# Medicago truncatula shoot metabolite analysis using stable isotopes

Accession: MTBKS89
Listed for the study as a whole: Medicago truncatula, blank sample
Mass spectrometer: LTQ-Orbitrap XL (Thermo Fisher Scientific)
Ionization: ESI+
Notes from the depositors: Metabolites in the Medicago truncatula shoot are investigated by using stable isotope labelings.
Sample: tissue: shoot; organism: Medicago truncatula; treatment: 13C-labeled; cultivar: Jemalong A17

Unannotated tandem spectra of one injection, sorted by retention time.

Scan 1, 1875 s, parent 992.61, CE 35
**strong** 791.33, 790.36, 789.41
**medium** 808.27, 807.27, 792.32, 788.52, 645.18, 629.19, 628.24, 627.24, 626.31, 625.42, 479.52, 478.46, 477.36
**weak** 825.27, 809.30, 806.26, 793.39, 646.22, 644.23, 643.35, 642.37, 641.35, 640.36, 630.31, 611.26, 610.44, 609.42, 608.52, 480.41, 476.43, 461.45, 460.60, 459.46

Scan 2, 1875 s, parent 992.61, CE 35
**strong** 948.48, 789.24, 788.33
**medium** 937.74, 844.05, 825.66, 808.13, 792.97, 791.45, 790.13, 772.72, 763.33, 681.50, 659.43, 648.29, 631.59, 628.42, 627.54, 626.54, 625.64, 609.54, 580.70, 479.40, 478.58, 461.38, 457.70, 416.79, 412.29, 396.80, 385.47, 315.56
**weak** 905.49, 865.61, 610.72, 477.87, 430.78

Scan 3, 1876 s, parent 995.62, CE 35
**strong** 792.42, 791.34
**medium** 977.59, 976.59, 950.52, 949.76, 905.51, 827.81, 793.26, 723.36, 641.18, 630.39, 629.56, 628.46, 626.10, 479.39, 462.42
**weak** 951.49, 918.85, 810.68, 794.52, 790.45, 739.77, 713.08, 644.02, 642.52, 612.44, 611.31, 610.32, 608.69, 497.29, 480.50, 464.43, 463.63, 443.48, 419.37

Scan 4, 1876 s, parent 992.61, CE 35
**strong** 974.54, 948.46, 930.82, 789.25, 788.18, 626.23
**medium** 973.50, 947.29, 946.52, 931.45, 911.62, 841.50, 825.28, 824.53, 808.86, 807.49, 792.41, 791.52, 790.30, 770.65, 743.59, 742.02, 731.92, 704.03, 659.37, 644.97, 642.22, 630.25, 627.59, 608.65, 607.13, 569.59, 475.65, 449.05, 388.78, 370.55

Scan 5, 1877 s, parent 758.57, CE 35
**strong** 740.43, 726.51, 714.39, 713.49, 496.42
**medium** 741.87, 739.61, 725.36, 723.49, 712.77, 711.69, 704.21, 701.53, 699.79, 687.39, 682.43, 676.89, 668.14, 659.30, 646.98, 640.26, 632.39, 631.26, 630.12, 629.16, 591.44, 564.37, 509.56, 502.29, 486.19, 481.51, 348.46, 309.13, 281.27, 279.86, 279.08

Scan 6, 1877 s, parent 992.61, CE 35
**strong** 791.34, 790.41, 789.50, 627.29
**medium** 808.30, 792.34, 788.57, 629.26, 628.22, 626.27, 625.38, 609.34, 479.42, 478.37, 477.43, 460.55
**weak** 809.14, 807.38, 806.57, 646.33, 645.30, 644.30, 643.42, 642.41, 641.44, 640.65, 630.28, 624.34, 610.43, 608.39, 607.31, 596.29, 476.49, 462.49, 461.53, 459.55

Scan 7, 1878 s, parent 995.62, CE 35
**strong** 977.00, 950.64, 909.74, 857.57, 801.44, 793.48, 792.43, 791.56, 628.40, 479.38
**medium** 978.19, 951.77, 949.48, 903.53, 896.10, 864.15, 856.93, 831.24, 828.62, 826.07, 816.81, 810.38, 646.26, 630.53, 627.50, 610.43, 603.57, 602.30, 598.34, 597.25, 481.47, 478.35, 462.74, 461.38, 432.50, 312.41

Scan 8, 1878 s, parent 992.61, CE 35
**strong** 961.53, 949.32, 791.46, 629.10
**medium** 976.58, 975.74, 975.07, 958.10, 948.50, 947.65, 859.64, 857.37, 790.32, 788.71, 644.82, 634.06, 630.08, 627.14, 609.33, 594.06, 569.38, 484.39, 480.28, 479.38, 476.43, 461.74, 458.44, 430.28
**weak** 958.91, 942.72, 634.71, 577.46, 574.64, 566.69, 478.50, 347.18

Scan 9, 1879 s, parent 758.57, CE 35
**strong** 740.34, 713.48, 712.41, 597.58, 502.40
**medium** 739.65, 726.40, 722.53, 714.62, 704.58, 702.00, 699.39, 695.21, 690.15, 660.74, 658.13, 657.29, 633.47, 630.37, 627.39, 621.76, 614.96, 600.54, 564.08, 562.90, 547.42, 529.47, 521.39, 403.21, 296.08, 281.24, 269.51
**weak** 683.52, 485.59, 422.21, 398.45

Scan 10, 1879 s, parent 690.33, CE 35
**strong** 659.38, 658.31
**medium** 674.58, 673.85, 660.29
**weak** 656.44, 646.35, 642.40, 640.03, 564.49, 516.33

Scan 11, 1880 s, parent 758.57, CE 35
**strong** 740.42, 739.55, 714.50, 713.62, 712.73
**medium** 741.68, 741.06, 738.73, 725.30, 724.27, 723.18, 722.17, 721.22, 719.67, 711.50, 695.39, 690.23, 670.54, 628.53, 597.69, 591.82, 563.94, 483.58, 478.49
**weak** 726.76, 720.56, 715.53, 710.54, 657.12, 651.57, 632.65, 503.34, 501.23, 496.37, 417.01, 341.36

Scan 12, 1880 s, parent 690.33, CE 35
**strong** 659.44
**medium** 674.46, 673.72, 660.39, 658.38
**weak** 648.33, 647.65, 646.40, 642.32, 629.80, 627.47, 616.21, 568.46, 541.62, 516.29, 498.44, 399.85, 298.35, 242.95

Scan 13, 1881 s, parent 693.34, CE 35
**strong** 675.39, 661.51, 660.43
**medium** 674.59, 659.40, 657.39, 629.61, 603.44, 570.08, 517.21, 378.33
**weak** 677.32, 673.02, 649.46, 648.18, 646.84, 641.39, 636.00, 624.79, 619.45, 608.31, 606.27, 605.49, 595.58, 588.09, 551.60, 550.33, 546.77, 514.57, 513.49, 472.52, 442.17, 420.34, 317.30, 256.12, 225.88

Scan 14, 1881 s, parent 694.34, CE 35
**strong** 676.26, 662.41, 661.39
**medium** 660.31, 658.00, 649.43, 644.30, 588.29, 518.13
**weak** 683.92, 681.25, 677.66, 672.00, 658.64, 648.40, 629.25, 618.24, 605.57, 589.90, 573.44, 571.17, 570.52, 564.53, 558.38, 556.49, 553.54, 534.02, 459.23, 456.38, 438.54, 435.95, 425.67, 423.60, 378.11, 306.16, 262.34

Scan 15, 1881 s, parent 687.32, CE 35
**strong** 656.41
**medium** 671.47, 670.60, 657.35, 655.46
**weak** 673.60, 665.10, 644.36, 639.58, 638.07, 634.45, 627.00, 626.03, 624.51, 602.28, 591.69, 568.33, 566.00, 562.73, 561.67, 513.34, 512.60, 511.70, 434.11, 425.86, 378.87, 376.38, 374.23, 330.29, 225.29

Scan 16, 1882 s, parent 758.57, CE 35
**strong** 741.45, 740.43, 739.49, 738.77, 714.64, 713.13, 711.84
**medium** 723.67, 722.57, 721.87, 720.86, 715.62, 705.22, 704.41, 699.56, 693.79, 691.34, 657.54, 656.39, 619.92, 598.75, 597.73, 595.58, 583.51, 562.07, 547.11, 546.14, 505.56, 502.62, 482.87, 469.39, 449.41
**weak** 675.55, 631.09, 496.42, 480.73

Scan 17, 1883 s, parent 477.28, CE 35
**strong** 369.86
**medium** 368.89, 352.18, 334.22, 310.99, 310.05, 256.07, 238.18
**weak** 459.48, 458.81, 389.24, 333.55, 316.28, 289.09, 255.09, 237.17

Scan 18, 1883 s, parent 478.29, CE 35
**strong** 370.93
**medium** 370.10, 353.26, 335.20, 312.00, 311.07, 290.21, 257.18, 238.98
**weak** 460.34, 459.33, 420.22, 419.34, 390.28, 368.95, 352.41, 334.14, 317.29, 256.02, 237.98, 204.25

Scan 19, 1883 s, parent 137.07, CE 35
**strong** 89.99
**weak** 120.04, 118.92, 95.00, 81.10

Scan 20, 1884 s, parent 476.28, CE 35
**strong** 368.99
**medium** 368.09, 351.18, 333.26, 310.04, 255.08, 237.19
**weak** 458.22, 332.53, 315.33, 309.03, 288.17, 254.06, 236.50

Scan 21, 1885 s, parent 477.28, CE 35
**strong** 369.90, 368.95
**medium** 368.16, 352.13, 334.14, 333.41, 310.94, 310.03, 309.15, 256.12, 255.11, 238.04
**weak** 459.21, 458.29, 370.90, 351.16, 332.65, 315.23, 289.15, 254.07, 236.95

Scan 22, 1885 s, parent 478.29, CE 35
**strong** 370.92
**medium** 369.90, 335.10, 312.08, 311.23, 257.00, 256.04, 239.11
**weak** 460.43, 420.37, 403.90, 390.26, 369.18, 353.13, 352.40, 334.07, 317.28, 310.20, 290.16, 289.43, 238.16

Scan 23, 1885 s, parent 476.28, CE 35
**strong** 368.98
**medium** 368.28, 351.21, 333.15, 310.14, 309.31, 255.04, 237.15
**weak** 458.22, 413.05, 350.58, 315.26, 288.27, 253.92, 236.24

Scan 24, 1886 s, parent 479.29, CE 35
**strong** 371.79
**medium** 421.21, 370.89, 336.15, 312.99, 312.12, 291.17, 258.11
**weak** 461.35, 434.40, 405.14, 391.29, 369.98, 354.14, 353.26, 347.17, 335.15, 318.19, 311.27, 290.26, 257.07, 255.93, 240.13, 239.22, 217.14

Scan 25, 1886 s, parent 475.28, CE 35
**strong** 367.91
**medium** 349.90, 332.02, 309.09, 254.07, 236.10
**weak** 457.30, 367.20, 366.58, 314.19, 308.29, 287.20, 252.92

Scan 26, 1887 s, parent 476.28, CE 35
**strong** 370.86, 369.91
**medium** 368.99, 335.12, 334.10, 311.97, 311.00, 257.01, 256.08, 238.17
**weak** 353.05, 352.03, 310.02, 290.16, 289.23, 255.25, 239.09

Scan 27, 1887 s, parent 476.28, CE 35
**strong** 369.94, 369.13
**medium** 352.09, 334.22, 311.03, 310.30, 256.14, 238.09
**weak** 368.03, 350.96, 333.29, 316.30, 309.28, 289.29, 255.07, 254.31, 237.05

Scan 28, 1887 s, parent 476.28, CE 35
**strong** 368.90
**medium** 368.19, 351.22, 333.16, 310.07, 309.20, 255.11, 237.13
**weak** 403.11, 386.24, 350.27, 332.10, 315.18, 288.19, 254.34, 253.55, 236.23

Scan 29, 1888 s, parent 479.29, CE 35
**strong** 372.05, 371.15, 291.23
**medium** 421.42, 370.40, 354.21, 336.07, 335.03, 312.97, 312.01, 258.07, 257.06, 240.13, 239.14
**weak** 461.19, 460.09, 420.25, 405.31, 391.27, 390.35, 376.28, 353.16, 347.25, 318.30, 310.97, 290.21, 256.25, 217.16, 216.19

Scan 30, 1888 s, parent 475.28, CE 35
**strong** 368.01
**medium** 367.29, 350.02, 332.07, 308.93, 308.16, 254.02, 236.13
**weak** 457.41, 387.20, 339.43, 314.32, 290.25, 287.14, 252.97, 218.20
